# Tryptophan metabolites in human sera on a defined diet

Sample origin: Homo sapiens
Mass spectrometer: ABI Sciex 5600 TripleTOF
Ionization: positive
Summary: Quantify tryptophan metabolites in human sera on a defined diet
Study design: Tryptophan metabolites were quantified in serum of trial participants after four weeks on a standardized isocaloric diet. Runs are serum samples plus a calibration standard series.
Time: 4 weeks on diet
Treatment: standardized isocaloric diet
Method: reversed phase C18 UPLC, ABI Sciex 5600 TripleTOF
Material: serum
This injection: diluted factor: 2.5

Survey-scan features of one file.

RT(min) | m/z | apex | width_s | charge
13.46 | 277.245 | 5.1e2 | 21 | -
13.46 | 255.258 | 4.3e2 | 14 | -
13.46 | 293.261 | 2.0e2 | 30 | -
13.46 | 339.332 | 1.9e2 | 18 | -
13.46 | 235.230 | 1.8e2 | 9 | -
13.46 | 253.242 | 1.7e2 | 28 | -
13.46 | 451.355 | 1.6e2 | 14 | -
13.49 | 407.826 | 5.9e2 | 14 | -
13.49 | 377.294 | 5.6e2 | 9 | 2
13.49 | 384.368 | 4.5e2 | 83 | -
13.49 | 271.274 | 2.5e2 | 18 | -
13.49 | 313.179 | 2.5e2 | 18 | -
13.49 | 398.888 | 1.9e2 | 87 | -
13.49 | 333.239 | 1.6e2 | 18 | -
13.49 | 273.196 | 1.3e2 | 32 | -
13.53 | 453.333 | 5.9e2 | 16 | -
13.53 | 375.330 | 5.6e2 | 7 | -
13.53 | 281.203 | 3.7e2 | 23 | -
13.53 | 438.270 | 3.3e2 | 11 | -
13.53 | 220.203 | 3.3e2 | 7 | -
13.53 | 165.179 | 3.2e2 | 14 | -
13.53 | 349.222 | 3.0e2 | 25 | -
13.53 | 313.289 | 2.8e2 | 14 | -
13.53 | 203.185 | 2.7e2 | 21 | -
13.53 | 447.394 | 2.4e2 | 23 | -
13.53 | 324.326 | 2.0e2 | 21 | -
13.53 | 229.241 | 2.0e2 | 23 | -
13.53 | 371.206 | 2.0e2 | 23 | -
13.53 | 234.115 | 1.9e2 | 74 | -
13.53 | 151.125 | 1.7e2 | 18 | -
13.53 | 311.180 | 1.3e2 | 23 | -
13.53 | 378.870 | 1.3e2 | 39 | -
13.57 | 53.016 | 4.5e2 | 48 | -
13.57 | 312.288 | 4.2e2 | 34 | -
13.57 | 241.204 | 3.6e2 | 9 | -
13.57 | 149.146 | 2.6e2 | 16 | -
13.57 | 367.251 | 2.2e2 | 41 | -
13.57 | 403.823 | 1.5e2 | 32 | -
13.57 | 123.127 | 1.2e2 | 25 | -
13.61 | 411.818 | 5.4e2 | 60 | -
13.61 | 361.314 | 5.3e2 | 14 | -
13.61 | 227.188 | 5.3e2 | 16 | -
13.61 | 441.338 | 5.2e2 | 18 | -
13.61 | 305.190 | 5.1e2 | 25 | -
13.61 | 289.285 | 3.8e2 | 9 | -
13.61 | 283.300 | 3.8e2 | 9 | -
13.61 | 333.242 | 3.1e2 | 18 | -
13.61 | 199.113 | 2.7e2 | 18 | -
13.61 | 196.191 | 2.7e2 | 14 | -
13.61 | 372.361 | 2.6e2 | 34 | -
13.61 | 164.160 | 2.2e2 | 11 | -
13.61 | 392.382 | 2.2e2 | 21 | -
13.61 | 161.147 | 2.2e2 | 39 | -
13.61 | 185.135 | 2.2e2 | 14 | -
13.61 | 319.227 | 2.0e2 | 16 | -
13.61 | 416.330 | 1.9e2 | 23 | -
13.61 | 121.111 | 1.7e2 | 34 | -
13.61 | 137.145 | 1.4e2 | 23 | -
13.61 | 355.110 | 1.3e2 | 23 | -
13.61 | 125.105 | 1.3e2 | 71 | -
13.61 | 188.072 | 1.2e2 | 39 | -
13.65 | 250.205 | 4.2e2 | 30 | -
13.65 | 223.192 | 4.2e2 | 18 | -
13.65 | 269.240 | 3.7e2 | 14 | -
13.65 | 337.305 | 3.6e2 | 16 | -
13.65 | 494.887 | 3.5e2 | 11 | -
13.65 | 207.194 | 2.9e2 | 23 | -
13.65 | 364.322 | 2.7e2 | 28 | -
13.65 | 95.093 | 1.6e2 | 32 | -
13.65 | 407.391 | 1.1e2 | 28 | -
13.72 | 52.021 | 5.1e2 | 62 | -
13.72 | 55.044 | 5.1e2 | 80 | -
13.72 | 211.190 | 4.2e2 | 21 | -
13.72 | 209.174 | 3.4e2 | 23 | -
13.72 | 193.177 | 2.9e2 | 16 | -
13.72 | 198.205 | 2.8e2 | 18 | -
13.72 | 179.161 | 2.6e2 | 21 | -
13.72 | 175.165 | 2.4e2 | 21 | -
13.72 | 299.253 | 2.3e2 | 14 | -
13.72 | 197.173 | 2.2e2 | 41 | -
13.72 | 81.076 | 8.7e1 | 41 | -
13.76 | 200.186 | 4.8e2 | 16 | -
13.76 | 163.163 | 3.5e2 | 37 | -
13.76 | 221.197 | 2.8e2 | 14 | -
13.76 | 191.162 | 1.9e2 | 16 | -
13.76 | 153.141 | 1.7e2 | 39 | -
13.76 | 99.977 | 1.4e2 | 28 | -
13.80 | 327.114 | 1.9e2 | 18 | -
13.80 | 301.171 | 1.5e2 | 16 | -
13.84 | 406.321 | 4.0e2 | 14 | -
13.88 | 414.834 | 4.9e2 | 9 | -
13.88 | 255.259 | 4.8e2 | 9 | -
13.88 | 397.377 | 4.5e2 | 53 | -
13.88 | 384.305 | 4.1e2 | 9 | -
13.88 | 486.021 | 4.0e2 | 9 | -
13.88 | 256.259 | 1.3e2 | 11 | -
13.88 | 409.322 | 1.2e2 | 18 | -
13.92 | 411.388 | 1.9e2 | 21 | -
13.92 | 432.440 | 1.8e2 | 25 | -
13.92 | 367.341 | 1.8e2 | 14 | -
